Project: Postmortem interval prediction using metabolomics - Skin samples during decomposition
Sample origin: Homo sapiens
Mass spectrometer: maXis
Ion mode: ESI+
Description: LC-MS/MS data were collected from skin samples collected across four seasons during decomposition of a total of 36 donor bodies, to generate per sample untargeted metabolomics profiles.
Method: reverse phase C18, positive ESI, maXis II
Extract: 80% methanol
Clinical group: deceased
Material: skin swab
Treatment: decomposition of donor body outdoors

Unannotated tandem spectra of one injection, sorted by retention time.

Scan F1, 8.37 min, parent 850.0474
Product m/z	abundance
117.094	26
157.116	23
247.166	20
260.186	20
283.279	30
338.056	19
344.959	25
372.983	25
395.356	26
437.306	36
437.342	38
438.329	20
455.302	26
467.346	25
509.373	29
517.366	20
543.957	24
595.551	20
675.989	39
688.482	21
688.606	20
688.638	24
689.605	20
807.870	25
807.981	100
809.030	23
848.492	34
850.056	37

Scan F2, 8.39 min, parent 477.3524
Product m/z	abundance
191.101	7
192.110	11
195.113	10
233.074	7
279.158	11
279.235	11
418.264	9
429.383	3
430.371	8
439.344	11
444.059	12
457.416	9
461.399	6
474.292	15
475.351	7
475.662	3
477.350	100

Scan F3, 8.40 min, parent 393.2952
Product m/z	abundance
99.120	1
109.087	2
113.133	6
133.101	2
144.065	1
145.093	2
145.105	2
148.966	2
149.022	48
150.029	7
166.976	1
167.032	18
168.035	5
169.041	1
173.133	1
214.098	1
219.176	1
223.054	2
263.238	1
279.163	6
281.171	1
282.158	2
287.257	1
323.141	1
377.381	1
378.337	1
391.291	2
393.295	100

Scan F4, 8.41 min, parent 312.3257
Product m/z	abundance
113.134	11
211.168	6
260.164	12
267.186	6
293.163	6
293.192	3
312.328	100

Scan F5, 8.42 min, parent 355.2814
Product m/z	abundance
121.103	10
128.110	17
135.120	4
245.178	12
311.326	8
312.350	15
320.334	11
321.180	10
338.340	16
353.272	12
353.309	4
355.280	100

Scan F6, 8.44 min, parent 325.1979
Product m/z	abundance
97.098	14
156.089	9
174.077	4
203.097	12
227.181	9
249.107	15
269.143	14
285.189	11
306.096	13
306.291	10
323.179	6
323.293	10
325.199	100

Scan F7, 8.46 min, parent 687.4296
Product m/z	abundance
177.024	10
179.033	9
206.996	9
207.030	12
220.998	9
223.020	10
225.043	22
249.004	18
251.017	18
267.011	16
279.015	10
295.000	14
297.019	100
298.013	9
315.029	44
316.044	11
369.078	11
371.074	12
371.098	13
425.145	14
427.122	11
427.161	18
428.160	13
481.204	14
483.210	21
557.293	21
611.328	9
613.351	36

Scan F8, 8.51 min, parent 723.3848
Product m/z	abundance
113.055	2
335.070	2
437.216	3
443.077	3
448.257	2
465.199	2
466.203	3
467.159	2
481.141	5
499.139	8
511.361	2
521.266	3
522.266	2
538.199	2
555.169	3
555.209	5
593.229	2
611.267	7
612.273	2
667.275	4
667.336	15
668.248	2
668.319	4
669.328	4
721.391	2
721.431	3
721.503	3
723.395	100

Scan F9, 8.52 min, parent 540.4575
Product m/z	abundance
125.056	8
126.091	8
133.103	6
138.076	8
139.078	8
142.118	7
156.105	23
174.097	8
180.115	6
212.102	9
260.049	11
266.188	8
269.193	9
281.199	8
281.261	10
281.288	9
282.251	11
293.173	6
384.364	8
401.325	6
505.453	9
522.443	6
522.472	6
537.534	20
537.575	7
538.408	14
538.525	14
540.460	100

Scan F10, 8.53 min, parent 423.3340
Product m/z	abundance
79.056	23
91.055	32
95.091	25
109.105	30
124.019	25
139.039	36
161.128	43
173.126	26
175.148	29
177.165	23
180.990	100
191.178	35
193.126	35
194.163	43
203.174	26
219.174	41
229.193	44
237.052	27
242.153	34
252.183	32
269.208	25
293.103	24
327.266	40
367.136	27
405.423	24
421.272	44
421.342	92
421.401	23

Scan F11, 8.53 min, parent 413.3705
Product m/z	abundance
111.120	41
123.105	25
135.113	26
148.108	21
151.135	29
159.076	23
160.118	29
161.131	29
171.107	26
173.102	40
174.059	21
175.132	21
177.132	31
185.125	21
198.154	26
201.157	36
207.215	22
240.199	28
269.187	23
339.162	23
395.245	25
395.343	40
395.372	35
411.245	25
411.293	29
411.334	21
411.388	37
413.375	100

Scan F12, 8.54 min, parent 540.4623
Product m/z	abundance
91.059	7
95.043	7
95.077	8
99.120	8
154.086	6
156.092	8
161.135	7
193.032	8
229.096	7
238.115	7
239.153	7
266.213	8
282.292	6
325.203	6
353.288	6
354.175	7
366.352	6
379.296	6
481.389	7
522.452	9
523.418	6
525.454	7
536.435	6
537.400	8
537.441	6
538.412	17
538.490	7
540.461	100

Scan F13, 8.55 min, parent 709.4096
Product m/z	abundance
91.062	31
101.062	24
117.091	24
157.123	29
295.210	33
316.005	20
323.159	20
331.075	21
340.987	27
365.057	20
365.088	22
365.142	100
371.227	19
383.345	21
396.368	24
407.305	18
413.131	24
417.333	18
421.234	19
425.329	19
455.282	24
695.529	30
706.448	32
707.368	69
707.404	62
707.464	58
707.516	34
707.579	20

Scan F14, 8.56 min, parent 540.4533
Product m/z	abundance
97.098	15
120.077	13
138.089	34
156.093	17
175.116	12
179.112	15
179.133	17
185.099	17
199.153	11
227.117	17
233.153	11
239.237	16
272.260	11
282.282	38
283.281	21
293.249	13
294.207	13
337.295	13
371.197	15
474.383	14
477.454	13
497.340	11
519.426	24
522.438	12
537.550	29
538.368	15
538.414	14
540.454	100

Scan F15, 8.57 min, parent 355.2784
Product m/z	abundance
98.108	75
101.052	28
154.131	15
177.174	56
191.189	30
262.273	64
314.744	33
337.284	70
337.336	55
353.262	100

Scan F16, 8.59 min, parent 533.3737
Product m/z	abundance
201.111	9
241.173	2
253.222	4
255.237	9
257.195	7
264.239	8
273.148	5
343.826	5
453.821	9
458.777	3
469.263	7
496.409	6
512.320	6
530.381	8
531.323	6
531.371	7
533.376	100

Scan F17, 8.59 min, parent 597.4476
Product m/z	abundance
83.063	6
133.089	11
175.137	9
177.126	9
195.140	7
196.180	8
206.206	8
219.173	6
259.199	9
267.204	7
280.223	9
285.226	7
287.240	9
299.259	11
306.248	7
321.180	6
342.281	8
383.389	7
409.321	8
423.359	100
424.241	8
424.370	33
425.393	8
441.314	7
555.365	7
561.445	7
595.373	9
595.459	23

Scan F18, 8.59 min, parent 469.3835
Product m/z	abundance
141.124	6
171.108	10
175.138	6
179.179	7
180.991	9
183.114	3
211.141	3
230.182	7
251.179	3
303.232	7
323.155	3
344.345	6
353.329	2
383.375	7
425.369	8
429.376	3
445.260	5
445.347	4
449.361	4
449.464	3
451.365	8
453.403	8
463.251	2
467.300	6
467.368	6
469.379	100

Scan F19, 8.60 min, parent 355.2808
Product m/z	abundance
111.112	8
205.197	11
287.146	10
324.328	20
331.285	12
338.332	7
353.269	12
355.278	100

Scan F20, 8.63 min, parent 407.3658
Product m/z	abundance
93.035	70
93.072	41
95.079	67
109.104	59
119.084	43
124.120	53
145.102	61
149.103	53
149.130	69
161.125	45
163.144	50
164.147	54
177.147	80
187.151	46
203.161	45
203.180	100
215.175	44
217.199	49
219.207	51
229.193	49
239.156	63
245.140	48
245.199	80
249.182	52
252.171	51
283.212	61
325.292	41
366.319	45

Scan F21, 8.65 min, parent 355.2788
Product m/z	abundance
140.152	51
222.059	100
240.067	47
267.133	48
303.298	52
310.304	70
313.297	34

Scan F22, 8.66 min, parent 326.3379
Product m/z	abundance
109.032	3
156.149	6
159.118	4
183.080	4
185.133	4
187.146	5
191.099	5
257.227	3
308.159	3
324.206	6
326.338	100

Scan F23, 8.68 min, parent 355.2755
Product m/z	abundance
111.118	22
114.958	14
165.092	10
184.080	16
268.973	14
295.323	11
299.230	17
313.306	16
314.307	11
315.069	14
337.225	13
338.383	11
355.280	100

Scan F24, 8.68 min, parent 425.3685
Product m/z	abundance
95.085	62
121.100	63
134.981	70
135.107	66
138.100	70
149.130	55
155.100	94
159.116	87
180.972	61
195.130	68
214.182	67
227.184	54
231.174	50
237.036	59
273.263	63
285.184	52
347.375	89
349.109	61
355.303	55
363.323	51
365.137	100
367.190	88
369.140	72
371.318	51
408.396	54
423.233	67
423.272	52
423.391	54

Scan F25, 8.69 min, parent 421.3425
Product m/z	abundance
93.070	6
97.065	8
109.101	10
127.145	6
149.131	6
149.143	6
162.099	6
165.120	5
167.037	5
173.137	8
174.133	9
175.148	6
179.136	6
180.988	16
189.169	7
201.162	6
203.133	9
217.157	100
218.142	14
231.160	5
237.048	12
243.148	6
255.054	6
311.122	6
319.319	6
327.283	7
367.195	5
406.388	6

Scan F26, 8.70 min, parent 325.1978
Product m/z	abundance
138.976	11
153.129	12
165.068	13
171.035	10
323.335	6
325.199	100

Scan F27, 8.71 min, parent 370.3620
Product m/z	abundance
91.056	24
99.111	9
111.120	18
167.191	9
170.128	10
266.997	7
325.360	7
326.287	8
352.340	12
353.359	16
366.915	6
368.336	15
368.416	9
370.364	100

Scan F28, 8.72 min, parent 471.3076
Product m/z	abundance
121.100	6
170.863	1
175.129	6
180.992	4
212.118	4
233.076	3
266.167	4
266.966	6
284.228	4
314.277	4
338.108	3
372.872	5
396.354	3
411.440	5
415.111	1
417.466	4
427.354	5
452.408	3
453.466	3
468.389	3
469.360	13
469.400	9
469.456	3
471.311	100

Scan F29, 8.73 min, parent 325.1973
Product m/z	abundance
97.079	13
133.089	8
195.171	16
213.046	27
217.999	17
256.258	27
270.046	14
323.125	13
323.340	13
325.198	100

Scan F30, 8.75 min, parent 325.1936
Product m/z	abundance
199.073	100
207.171	82
211.152	70
284.292	72
323.148	72
323.207	54
323.245	37

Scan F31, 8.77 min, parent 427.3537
Product m/z	abundance
95.084	38
97.098	26
109.101	13
111.113	20
137.129	15
149.132	15
173.097	16
173.125	18
181.121	12
183.116	18
183.176	13
185.122	16
189.156	16
202.177	12
211.234	13
217.199	19
239.171	13
241.184	12
248.248	12
253.186	13
259.160	14
281.219	12
289.205	21
393.332	19
409.324	18
409.351	23
411.348	28
427.348	100

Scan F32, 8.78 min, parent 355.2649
Product m/z	abundance
101.062	100
141.123	73
169.086	87
176.987	76
183.074	68
219.118	52
222.051	62
241.196	68
253.233	56
265.285	59
283.233	80
319.215	31
321.320	37
327.184	25
339.338	52
353.260	61
353.346	63

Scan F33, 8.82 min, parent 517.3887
Product m/z	abundance
88.047	16
105.075	24
175.008	13
183.036	15
191.073	16
193.111	6
195.143	13
219.127	5
231.099	20
233.041	17
233.063	22
233.109	59
234.129	7
235.142	33
248.994	18
259.132	19
261.117	18
289.207	19
296.302	12
459.380	12
471.364	20
479.351	10
497.308	11
497.412	12
499.302	16
514.409	11
515.377	12
517.396	100

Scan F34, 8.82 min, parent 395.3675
Product m/z	abundance
95.082	15
105.072	13
107.066	16
107.085	15
109.103	12
118.069	18
123.108	12
127.042	23
149.098	20
173.143	17
187.146	13
189.167	13
199.139	15
215.161	26
247.185	12
261.245	15
264.189	12
267.193	18
275.287	14
301.286	12
328.308	11
337.096	33
393.273	16
393.320	19
393.350	13
393.371	12
393.420	11
395.364	100

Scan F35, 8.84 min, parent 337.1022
Product m/z	abundance
133.087	1
155.112	1
157.124	1
198.182	2
199.182	2
209.175	2
213.189	1
253.031	1
255.230	1
277.293	1
303.311	1
318.305	1
321.301	2
321.320	2
332.780	1
335.146	1
335.178	3
335.217	2
337.100	100

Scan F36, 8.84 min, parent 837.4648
Product m/z	abundance
113.132	3
175.037	3
181.152	2
337.107	3
349.107	2
356.034	2
365.201	5
376.055	2
422.223	2
442.314	3
477.214	3
529.365	2
535.280	3
579.294	2
580.289	3
635.346	3
651.258	5
669.253	3
707.315	5
708.327	2
725.327	3
726.340	4
779.405	2
781.385	11
834.544	3
835.404	5
835.490	16
837.459	100

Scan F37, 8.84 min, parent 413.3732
Product m/z	abundance
81.071	20
109.099	26
111.120	33
119.079	18
147.068	19
159.108	25
161.134	36
162.126	25
163.024	28
203.173	24
203.187	22
241.158	23
242.203	25
256.205	17
258.142	19
275.276	18
285.089	30
289.126	20
315.296	19
323.203	17
329.328	36
394.401	26
395.308	22
395.351	19
396.365	18
411.286	22
411.364	60
413.371	100

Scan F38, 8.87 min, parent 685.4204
Product m/z	abundance
81.055	7
99.077	13
109.061	6
115.075	11
117.090	24
118.092	6
157.126	6
163.137	7
175.128	14
204.059	6
233.177	12
235.182	7
239.137	7
259.185	6
291.218	11
367.127	8
399.231	12
418.208	7
445.219	6
463.302	6
509.427	8
609.275	6
647.451	7
665.421	6
682.481	8
682.521	6
683.565	17
685.427	100

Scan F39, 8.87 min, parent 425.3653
Product m/z	abundance
95.085	18
97.102	36
109.061	18
163.137	29
175.104	20
180.990	100
187.144	21
203.181	27
205.201	24
207.164	18
209.125	26
217.139	19
219.182	24
231.208	23
237.024	24
239.223	30
247.206	20
255.197	19
311.128	50
327.231	28
382.323	22
403.342	19
405.320	24
407.376	43
407.405	20
423.238	25
423.312	21
423.342	21

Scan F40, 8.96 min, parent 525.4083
Product m/z	abundance
95.073	8
125.132	11
129.097	7
133.091	12
164.069	11
179.176	7
188.119	5
199.163	8
244.218	9
253.139	7
264.228	7
268.254	12
272.158	9
281.244	16
283.271	8
293.208	8
299.231	12
307.220	13
337.118	7
353.024	5
422.402	10
445.333	8
506.458	7
508.446	6
509.415	19
523.340	7
523.428	7
525.409	100

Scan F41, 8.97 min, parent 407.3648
Product m/z	abundance
95.079	16
97.065	16
119.085	12
159.108	32
161.087	13
161.138	14
163.113	17
171.120	13
175.152	13
177.160	20
189.165	16
192.183	12
201.165	17
203.180	100
204.119	12
204.167	13
217.192	17
225.161	13
255.206	24
256.193	13
265.184	14
270.224	18
284.246	13
345.345	13
348.037	14
366.117	13
393.081	12
402.376	12

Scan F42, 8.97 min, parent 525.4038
Product m/z	abundance
112.121	87
119.086	54
139.126	56
177.056	62
180.148	100
193.123	65
193.143	83
211.162	60
236.157	38
236.211	69
245.229	42
253.193	40
263.229	36
265.244	69
271.215	81
273.211	45
281.242	64
296.259	61
297.272	58
300.074	36
300.280	45
424.376	35
505.237	40
509.407	69
509.471	37
522.438	79
523.365	86
523.585	61

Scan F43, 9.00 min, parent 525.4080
Product m/z	abundance
101.061	18
109.100	14
122.099	16
168.100	21
211.141	20
212.130	21
217.199	13
224.200	15
268.221	13
277.209	19
281.240	15
295.216	16
311.241	11
405.441	16
407.332	10
417.177	14
417.365	16
469.354	15
508.456	24
509.473	11
522.412	17
522.602	12
523.292	17
523.339	13
523.426	21
523.483	28
523.577	15
525.406	100

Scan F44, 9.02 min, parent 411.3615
Product m/z	abundance
95.085	72
119.081	72
157.112	43
175.142	43
191.185	29
196.131	59
213.177	27
231.204	44
243.191	59
249.217	46
258.193	28
261.194	28
285.095	29
287.275	68
315.270	47
340.290	100
354.324	67
376.317	32
376.414	42
391.399	15
396.308	29
409.281	17
409.350	47
409.378	66

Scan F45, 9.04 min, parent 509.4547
Product m/z	abundance
128.158	14
142.947	20
159.107	16
163.107	14
165.130	13
179.114	11
193.118	12
211.209	18
227.186	11
227.223	11
255.175	12
263.222	20
280.263	8
282.244	13
283.250	11
310.315	6
339.361	12
349.286	13
376.031	14
436.283	7
469.281	12
490.451	8
493.407	13
494.399	12
504.990	6
507.272	7
507.371	15
509.454	100

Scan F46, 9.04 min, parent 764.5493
Product m/z	abundance
107.046	6
117.086	7
169.147	5
192.112	8
225.112	6
233.076	8
255.199	6
275.202	5
283.264	27
284.152	5
292.201	5
305.173	5
306.205	7
323.185	6
337.111	9
337.197	6
411.350	7
461.298	6
464.315	5
507.309	8
507.369	6
508.372	9
548.481	6
591.490	6
603.325	7
745.564	6
762.465	7
764.549	100

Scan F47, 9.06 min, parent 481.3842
Product m/z	abundance
151.074	3
173.121	4
175.126	4
177.118	1
179.100	4
203.174	4
226.041	3
227.091	5
283.182	4
310.818	5
383.263	3
396.326	5
428.096	3
440.319	3
441.311	4
446.398	2
461.415	3
462.424	3
463.355	2
464.414	4
466.349	2
477.049	2
477.331	2
479.182	3
479.282	4
479.375	3
479.416	4
481.390	100

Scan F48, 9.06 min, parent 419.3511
Product m/z	abundance
123.113	8
153.053	40
223.165	10
239.147	22
276.906	12
311.133	12
311.214	15
390.341	17
417.236	4
419.347	100

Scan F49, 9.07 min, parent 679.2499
Product m/z	abundance
171.092	10
223.133	8
233.080	8
243.211	6
245.141	7
261.194	6
267.125	7
295.213	9
301.220	6
336.895	8
337.037	6
337.102	40
338.041	9
338.106	27
362.240	7
365.038	12
365.130	100
366.093	6
366.136	25
370.159	7
388.138	7
415.125	8
648.426	6
675.477	6
676.451	15
677.473	22
677.527	10
677.611	11

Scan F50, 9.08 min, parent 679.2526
Product m/z	abundance
97.106	18
157.087	26
163.070	13
177.116	14
179.129	28
185.135	13
229.202	12
251.125	12
269.246	12
272.250	16
319.111	13
324.300	19
337.104	69
338.114	30
365.126	100
366.139	25
367.210	13
370.354	13
403.275	13
415.041	12
421.256	19
429.373	17
450.256	18
551.351	15
659.535	14
664.460	13
677.431	14
677.497	37

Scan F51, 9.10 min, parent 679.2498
Product m/z	abundance
87.049	7
161.096	11
199.147	9
199.175	15
233.061	9
267.123	8
287.237	7
291.129	8
325.293	7
337.035	8
337.107	69
337.180	7
338.098	10
341.223	8
350.308	7
365.133	100
365.201	8
366.018	8
366.086	9
366.142	21
389.232	8
409.338	7
464.365	9
635.439	8
645.402	7
676.435	8
677.467	23
677.552	12
